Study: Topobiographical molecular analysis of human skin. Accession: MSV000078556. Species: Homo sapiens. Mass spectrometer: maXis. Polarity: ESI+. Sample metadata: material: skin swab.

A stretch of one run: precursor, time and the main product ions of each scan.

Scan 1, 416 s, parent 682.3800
> 177.0885   177
> 221.1411   87
> 337.1031   329
> 338.1074   260
> 343.2066   120
> 356.2822   96
> 365.1357   1000
> 366.1382   422
> 367.1372   135
> 395.2748   99
> 437.3442   108
> 679.4342   180
> 680.4404   93
> 682.3768   90

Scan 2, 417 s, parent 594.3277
> 177.0895   1000
> 178.0988   174
> 201.1101   199
> 255.1580   441
> 255.2269   136
> 256.1607   131
> 377.1961   403
> 378.1960   153
> 415.2507   216
> 455.2594   216
> 505.2500   144
> 577.2984   174
> 591.3895   259
> 594.3192   140

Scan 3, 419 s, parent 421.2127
> 105.0329   219
> 141.0898   52
> 171.1382   78
> 177.0977   84
> 239.1487   149
> 240.1473   52
> 255.2342   54
> 281.0575   169
> 309.2442   54
> 323.8986   52
> 349.2249   66
> 376.2986   54
> 403.2123   66
> 421.2085   1000

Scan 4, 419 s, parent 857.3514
> 105.0312   245
> 123.0438   173
> 137.1019   122
> 148.0793   118
> 177.0898   367
> 188.1544   110
> 191.1360   122
> 205.1005   114
> 250.2246   101
> 281.0548   186
> 389.1997   114
> 619.8452   139
> 855.5104   105
> 857.3492   1000

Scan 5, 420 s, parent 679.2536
> 232.1317   125
> 283.1636   58
> 337.1022   639
> 338.1050   296
> 339.1078   55
> 365.1346   1000
> 366.1381   357
> 366.3228   48
> 367.1459   76
> 495.0798   58
> 505.7043   62
> 668.4537   60
> 675.9694   49
> 676.4639   158

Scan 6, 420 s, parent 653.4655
> 133.0839   196
> 311.2938   53
> 312.2923   55
> 337.1024   1000
> 338.1059   254
> 365.1338   157
> 366.1306   74
> 387.2470   57
> 401.2106   68
> 651.3282   91
> 651.3897   57
> 651.4214   71
> 651.5428   63
> 653.4612   655

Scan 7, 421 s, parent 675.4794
> 133.0830   46
> 163.0709   37
> 184.0708   52
> 210.1106   37
> 243.2278   39
> 263.1075   41
> 273.1660   54
> 337.1027   480
> 338.1144   58
> 365.1357   1000
> 366.1385   160
> 673.3079   52
> 673.4504   84
> 675.4753   156

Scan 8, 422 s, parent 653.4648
> 133.0831   57
> 201.1120   177
> 273.1663   135
> 312.3004   57
> 328.6903   66
> 337.1034   1000
> 338.1053   167
> 339.1049   74
> 365.1361   119
> 401.2147   75
> 448.2202   59
> 483.3652   57
> 570.4761   54
> 653.4576   150

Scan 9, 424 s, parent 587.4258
> 133.0855   105
> 177.1118   57
> 300.8586   44
> 311.2991   42
> 374.2804   44
> 377.2061   57
> 569.4044   45
> 571.2986   52
> 578.9135   90
> 579.4084   71
> 581.3875   81
> 581.8846   45
> 585.3215   48
> 587.4236   1000

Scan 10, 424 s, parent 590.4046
> 102.0650   103
> 133.0845   316
> 177.1106   100
> 249.1440   105
> 377.1924   137
> 417.1927   111
> 578.9122   108
> 581.3904   211
> 582.3790   160
> 587.4219   618
> 587.9249   635
> 588.4265   191
> 588.8704   128
> 590.4024   1000

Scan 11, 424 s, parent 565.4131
> 133.0840   109
> 221.1348   26
> 273.1723   35
> 289.1627   31
> 377.2151   29
> 455.2100   31
> 547.3750   26
> 548.3896   37
> 556.8979   177
> 557.3982   220
> 557.8939   48
> 559.3647   50
> 559.8749   48
> 565.4099   1000

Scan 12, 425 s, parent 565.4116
> 102.0670   30
> 133.0838   62
> 177.1093   36
> 221.1395   25
> 293.2018   25
> 333.1870   25
> 458.7854   38
> 556.8950   178
> 557.3967   137
> 557.9013   24
> 559.3778   86
> 559.8784   69
> 560.3843   24
> 565.4097   1000

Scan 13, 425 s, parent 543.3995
> 102.0663   39
> 133.0861   125
> 177.1076   49
> 228.1326   41
> 510.5013   50
> 515.3505   50
> 527.3685   43
> 534.8855   324
> 535.3876   233
> 535.8877   90
> 536.3941   45
> 537.3602   104
> 537.8664   72
> 543.3987   1000

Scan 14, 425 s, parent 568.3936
> 133.0860   97
> 177.1098   127
> 287.1426   90
> 377.2066   92
> 458.3203   100
> 556.8943   257
> 557.3970   274
> 557.8965   95
> 559.3784   170
> 559.8721   117
> 565.4089   754
> 565.9120   1000
> 566.4153   312
> 568.3865   734

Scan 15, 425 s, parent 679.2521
> 177.1104   44
> 261.1088   30
> 265.1610   37
> 311.2938   70
> 337.1036   399
> 338.1068   144
> 339.1104   31
> 365.1349   1000
> 366.1380   187
> 367.1399   78
> 677.3927   62
> 677.4315   37

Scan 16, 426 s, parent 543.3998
> 124.0803   32
> 133.0845   74
> 177.0888   32
> 177.1115   32
> 296.1938   27
> 498.5010   25
> 509.9988   26
> 534.8832   319
> 535.3864   211
> 535.8837   43
> 537.3619   135
> 537.8578   95
> 538.3671   33
> 543.3961   1000

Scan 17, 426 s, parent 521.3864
> 105.0322   38
> 133.0860   97
> 221.1335   51
> 333.1879   69
> 349.7736   40
> 414.7579   57
> 481.2654   37
> 512.8682   405
> 513.3683   268
> 513.8665   103
> 514.3750   36
> 515.3460   129
> 515.8489   57
> 521.3816   1000

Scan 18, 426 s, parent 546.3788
> 102.0671   87
> 123.0791   74
> 133.0841   252
> 327.2480   76
> 439.2563   79
> 534.8823   317
> 535.3827   208
> 537.3618   195
> 537.8603   72
> 538.3608   107
> 543.3965   613
> 543.9008   1000
> 544.3994   164
> 546.3762   674

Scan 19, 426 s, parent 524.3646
> 133.0847   276
> 177.1089   193
> 512.8686   546
> 513.3729   375
> 513.8721   358
> 514.3716   130
> 515.3480   552
> 515.8489   278
> 516.3509   190
> 521.2122   362
> 521.3816   1000
> 521.8858   870
> 522.3880   508
> 524.3602   952

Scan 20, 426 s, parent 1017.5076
> 129.0540   102
> 177.0852   102
> 377.1900   90
> 441.2086   73
> 495.2657   81
> 545.2305   78
> 599.2817   71
> 641.3089   105
> 696.3656   88
> 745.3524   107
> 1013.5531   68
> 1014.4786   110
> 1015.4820   139
> 1017.5025   1000

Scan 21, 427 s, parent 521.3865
> 102.0673   33
> 133.0850   65
> 177.1101   28
> 221.1376   36
> 327.7544   34
> 414.7595   66
> 417.2440   36
> 512.8705   458
> 513.3707   312
> 513.8734   110
> 514.3739   53
> 515.3480   187
> 515.8477   68
> 521.3835   1000

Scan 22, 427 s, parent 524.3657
> 102.0671   139
> 133.0836   152
> 285.2774   115
> 512.8712   650
> 513.3739   440
> 513.8804   209
> 515.3510   348
> 515.8477   374
> 521.2119   381
> 521.3831   760
> 521.8844   879
> 522.2136   300
> 522.3856   379
> 524.3632   1000

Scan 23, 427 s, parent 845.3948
> 105.0349   67
> 111.0416   72
> 115.0557   64
> 177.0917   77
> 189.0446   64
> 301.1599   77
> 365.1215   77
> 415.1848   72
> 545.2352   113
> 751.5074   105
> 811.5356   69
> 815.4710   67
> 843.4978   77
> 845.3904   1000

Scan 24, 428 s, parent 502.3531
> 102.0671   174
> 111.0409   218
> 177.0922   422
> 178.0938   215
> 201.1087   372
> 384.2331   195
> 490.8576   997
> 491.3569   731
> 493.3336   725
> 493.8351   496
> 499.3691   805
> 499.8691   870
> 500.3707   218
> 502.3493   1000

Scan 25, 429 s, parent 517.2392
> 105.0322   134
> 129.0524   61
> 177.0904   358
> 178.0939   57
> 201.1105   150
> 257.0676   85
> 273.1690   98
> 275.0807   78
> 385.1205   55
> 401.2144   60
> 439.1618   106
> 457.1738   168
> 458.1832   55
> 517.2363   1000

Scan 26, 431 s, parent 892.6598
> 94.1079   25
> 117.0862   25
> 133.0832   54
> 149.0923   41
> 203.1434   24
> 221.1371   25
> 294.1068   27
> 329.3014   40
> 875.6295   136
> 876.6451   47
> 889.4540   70
> 889.5538   33
> 890.4556   69
> 892.6559   1000

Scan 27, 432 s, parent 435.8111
> 154.0251   133
> 177.1095   168
> 286.2127   135
> 329.1868   204
> 329.6865   158
> 424.8139   383
> 425.3191   204
> 427.2947   1000
> 427.7993   344
> 428.3015   232
> 433.3278   179
> 433.8315   242
> 434.2531   133
> 435.8087   383

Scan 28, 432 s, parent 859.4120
> 105.0318   39
> 115.0745   70
> 123.0448   27
> 177.0898   71
> 178.0903   26
> 201.1085   33
> 281.0491   25
> 537.2728   40
> 545.2341   44
> 623.2964   25
> 738.3718   25
> 855.4568   24
> 856.4631   34
> 859.4088   1000

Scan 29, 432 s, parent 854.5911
> 105.0331   488
> 111.0434   303
> 115.0741   561
> 129.0531   268
> 177.0900   598
> 201.1110   261
> 255.1555   127
> 315.1784   547
> 377.1945   412
> 515.2841   305
> 545.2354   212
> 577.2985   259
> 837.4291   173
> 854.5881   1000

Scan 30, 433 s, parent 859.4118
> 111.0447   34
> 115.0730   27
> 177.0910   57
> 283.1121   25
> 315.1805   36
> 423.1945   29
> 545.2313   28
> 579.3026   23
> 745.3382   42
> 855.4584   47
> 856.4631   39
> 857.4537   25
> 857.5272   24
> 859.4091   1000

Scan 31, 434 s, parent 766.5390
> 128.0581   39
> 177.1144   28
> 228.1385   29
> 251.0367   35
> 298.1782   26
> 312.8522   27
> 337.1058   35
> 365.1230   35
> 745.5527   36
> 746.5499   36
> 747.5120   31
> 762.5822   55
> 763.5787   55
> 766.5362   1000

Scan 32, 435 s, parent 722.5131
> 177.0893   38
> 283.2652   30
> 284.2664   26
> 308.2625   21
> 365.1275   22
> 599.2868   25
> 718.5549   95
> 718.9929   28
> 719.3067   71
> 719.5629   53
> 720.3078   38
> 720.5781   28
> 720.9656   26
> 722.5084   1000

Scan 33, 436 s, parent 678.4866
> 221.1362   28
> 283.2675   32
> 329.2986   28
> 337.1040   381
> 338.1113   62
> 339.1089   43
> 365.1343   565
> 366.1369   113
> 367.1395   51
> 658.5070   35
> 674.5338   52
> 675.5347   81
> 676.5396   28
> 678.4833   1000

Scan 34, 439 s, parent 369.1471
> 105.0324   130
> 123.0409   36
> 160.9915   19
> 167.0035   24
> 177.0908   95
> 178.0924   19
> 185.0100   45
> 239.0546   26
> 257.0694   44
> 258.0752   23
> 275.0808   36
> 345.0946   18
> 361.0973   96
> 369.1454   1000

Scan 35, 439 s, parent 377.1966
> 105.0327   331
> 106.0381   37
> 111.0424   29
> 129.0539   32
> 177.0901   532
> 178.0924   94
> 183.0994   53
> 201.1091   35
> 232.0764   47
> 250.0867   48
> 251.0437   75
> 252.0505   34
> 255.1595   32
> 377.1944   1000

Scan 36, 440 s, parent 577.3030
> 111.0424   134
> 129.0525   117
> 201.1114   238
> 273.1689   831
> 274.1704   99
> 341.2660   1000
> 342.2701   349
> 359.2787   115
> 401.2152   488
> 402.2175   121
> 541.3734   505
> 559.3820   396
> 560.3862   140
> 577.2993   155

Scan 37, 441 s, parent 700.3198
> 105.0326   397
> 111.0419   43
> 123.0431   57
> 163.0740   47
> 177.0890   1000
> 178.0928   156
> 377.1943   674
> 378.1973   198
> 379.1998   34
> 505.2435   49
> 506.2341   31
> 577.2974   140
> 578.3053   37

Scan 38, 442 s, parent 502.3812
> 98.9774   57
> 129.0544   57
> 177.1001   64
> 227.1156   50
> 239.1385   57
> 258.1870   52
> 263.1558   57
> 297.0154   59
> 331.2280   59
> 458.8650   54
> 469.3369   57
> 489.2884   57
> 489.3495   50
> 502.3772   1000

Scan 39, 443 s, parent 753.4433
> 129.0535   47
> 163.0745   79
> 165.0887   29
> 251.0445   49
> 343.1538   40
> 365.1346   493
> 366.1377   96
> 367.1401   29
> 369.1495   34
> 481.2723   27
> 569.2535   22
> 641.3135   64
> 642.3206   32
> 753.4378   1000

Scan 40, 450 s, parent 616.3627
> 101.0575   118
> 105.0327   269
> 111.0425   211
> 177.0897   963
> 178.0940   143
> 201.1111   270
> 257.0681   133
> 265.0843   87
> 275.0755   126
> 377.1947   1000
> 378.1989   262
> 405.2415   94
> 500.2459   101
> 500.7496   124

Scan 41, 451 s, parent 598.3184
> 105.0326   223
> 111.0439   122
> 129.0540   104
> 177.0901   845
> 178.0928   210
> 201.1100   376
> 273.1689   199
> 328.1857   134
> 377.1945   601
> 378.1975   147
> 401.2161   175
> 473.2665   94
> 595.3800   1000
> 596.3843   479

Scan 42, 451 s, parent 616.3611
> 105.0326   173
> 111.0437   207
> 129.0518   102
> 177.0902   719
> 178.0945   83
> 201.1112   80
> 273.1704   78
> 275.0814   90
> 377.1953   1000
> 378.1982   171
> 477.2927   86
> 500.2457   85
> 599.3383   193
> 600.3320   74

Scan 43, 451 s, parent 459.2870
> 133.0005   74
> 137.1340   76
> 145.1208   411
> 175.0124   112
> 187.0951   65
> 194.9506   74
> 241.1504   68
> 263.0647   136
> 319.1288   1000
> 320.1295   202
> 438.3841   71
> 457.2965   101
> 457.3421   128
> 459.2882   281

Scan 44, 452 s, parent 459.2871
> 144.9987   76
> 145.1223   476
> 146.1333   73
> 157.0090   70
> 175.0160   237
> 189.0171   68
> 250.8099   73
> 263.0669   208
> 319.1287   1000
> 319.1784   76
> 320.1346   231
> 439.3462   93
> 457.2517   82
> 459.2853   363

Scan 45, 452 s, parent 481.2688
> 107.0843   74
> 116.0622   39
> 117.0539   40
> 125.0566   39
> 141.1129   53
> 150.1331   42
> 185.1111   39
> 309.2861   47
> 325.2775   39
> 413.1780   60
> 417.1840   47
> 444.1108   39
> 463.3306   40
> 481.2665   1000

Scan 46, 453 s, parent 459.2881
> 107.0802   45
> 133.0945   62
> 145.1217   436
> 146.1253   47
> 153.1262   60
> 175.0149   247
> 177.0861   47
> 201.0341   65
> 263.0629   82
> 319.1285   1000
> 320.1320   115
> 441.3530   58
> 457.2545   145
> 459.2875   462

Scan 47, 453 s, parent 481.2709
> 123.1210   42
> 125.0544   38
> 139.0943   38
> 143.0875   45
> 147.0456   37
> 236.1259   40
> 243.1117   38
> 309.2758   70
> 310.2820   42
> 341.1081   142
> 342.1155   38
> 469.3369   43
> 474.7493   38
> 481.2669   1000

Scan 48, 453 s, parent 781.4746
> 177.1288   56
> 240.2066   56
> 341.1980   48
> 362.2360   48
> 471.2642   48
> 496.2881   52
> 505.2527   52
> 509.2603   60
> 655.3251   66
> 709.4238   64
> 763.5307   64
> 777.5280   52
> 779.5497   93
> 781.4709   1000

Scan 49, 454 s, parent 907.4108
> 99.0448   51
> 105.0317   106
> 163.0745   185
> 177.0893   138
> 178.0941   68
> 241.1465   77
> 363.1736   68
> 545.2323   110
> 558.1022   53
> 585.2726   64
> 785.3590   51
> 903.4537   90
> 904.4573   51
> 907.4059   1000

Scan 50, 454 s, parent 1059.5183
> 115.0769   63
> 177.0908   63
> 378.1981   46
> 399.1721   49
> 537.2593   111
> 545.2310   76
> 599.2689   43
> 683.3257   74
> 737.3610   46
> 745.3364   61
> 938.4501   43
> 1055.5504   56
> 1056.5511   94
> 1059.5164   1000

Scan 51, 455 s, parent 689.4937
> 133.0835   301
> 177.0953   309
> 337.1115   423
> 365.1391   569
> 417.1857   382
> 589.4275   618
> 590.4334   366
> 591.4324   293
> 621.3209   317
> 671.3928   593
> 672.3906   423
> 686.5369   911
> 687.5426   918
> 689.4877   1000

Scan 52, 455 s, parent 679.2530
> 147.0723   41
> 221.1393   41
> 226.1790   43
> 280.2041   48
> 329.0763   51
> 337.1025   680
> 338.1044   84
> 365.1347   1000
> 366.1370   221
> 367.1402   86
> 443.7833   46
> 454.3453   53
> 455.2611   45
> 677.4686   46

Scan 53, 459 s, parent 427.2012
> 139.1084   85
> 187.0625   92
> 191.1092   85
> 203.1832   110
> 253.0695   92
> 257.2492   140
> 273.0280   493
> 274.0338   118
> 313.0916   103
> 332.2159   99
> 407.3601   140
> 424.2032   96
> 425.2852   96
> 427.1998   1000

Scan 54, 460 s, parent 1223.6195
> 201.1750   909
> 255.2385   709
> 256.2370   436
> 291.2501   509
> 401.3403   636
> 403.3536   454
> 436.9127   436
> 769.6027   781
> 921.7278   564
> 994.2541   473
> 1219.0238   564
> 1220.0592   1000
> 1221.0735   473
> 1222.0490   600

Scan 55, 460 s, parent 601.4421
> 111.1165   267
> 133.1293   311
> 144.1360   311
> 177.1679   278
> 188.1620   289
> 252.2421   300
> 261.1893   444
> 339.3983   289
> 365.2499   1000
> 399.4568   311
> 532.9664   278
> 593.1130   278
> 593.6163   344
> 598.6788   833

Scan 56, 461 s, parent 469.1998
> 105.0985   713
> 111.1116   283
> 157.1856   171
> 177.2022   1000
> 178.2060   271
> 239.2060   191
> 257.2332   183
> 275.2531   267
> 361.3208   267
> 379.3490   379
> 380.3560   211
> 427.4709   275
> 439.4356   410
> 457.4648   386

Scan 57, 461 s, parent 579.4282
> 101.1271   177
> 123.1207   185
> 177.2028   250
> 184.2158   185
> 219.2659   234
> 221.2802   242
> 461.5490   194
> 529.6827   194
> 563.7972   202
> 571.2722   855
> 571.7671   742
> 572.7670   226
> 573.7581   250
> 577.6642   1000

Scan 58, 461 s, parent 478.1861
> 105.0984   332
> 106.1014   79
> 123.1194   59
> 129.0660   59
> 177.2017   1000
> 178.2059   97
> 183.2152   191
> 219.1334   57
> 221.1488   62
> 228.2767   59
> 252.1829   62
> 377.4271   106
> 397.3309   134
> 403.3232   64

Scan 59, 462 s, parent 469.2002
> 105.0997   572
> 123.1181   226
> 177.2014   1000
> 178.2048   263
> 201.2385   203
> 257.2322   576
> 275.2546   433
> 361.3249   295
> 379.3473   323
> 427.4699   396
> 439.4399   212
> 449.6657   839
> 450.6732   373
> 466.6998   359

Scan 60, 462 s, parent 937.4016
> 101.1212   568
> 105.1013   1000
> 119.1621   591
> 177.1956   727
> 201.2474   500
> 280.3479   477
> 378.4369   455
> 398.6800   432
> 425.4420   432
> 485.9920   477
> 492.5641   455
> 633.7675   477
> 777.8796   455
> 866.8621   500
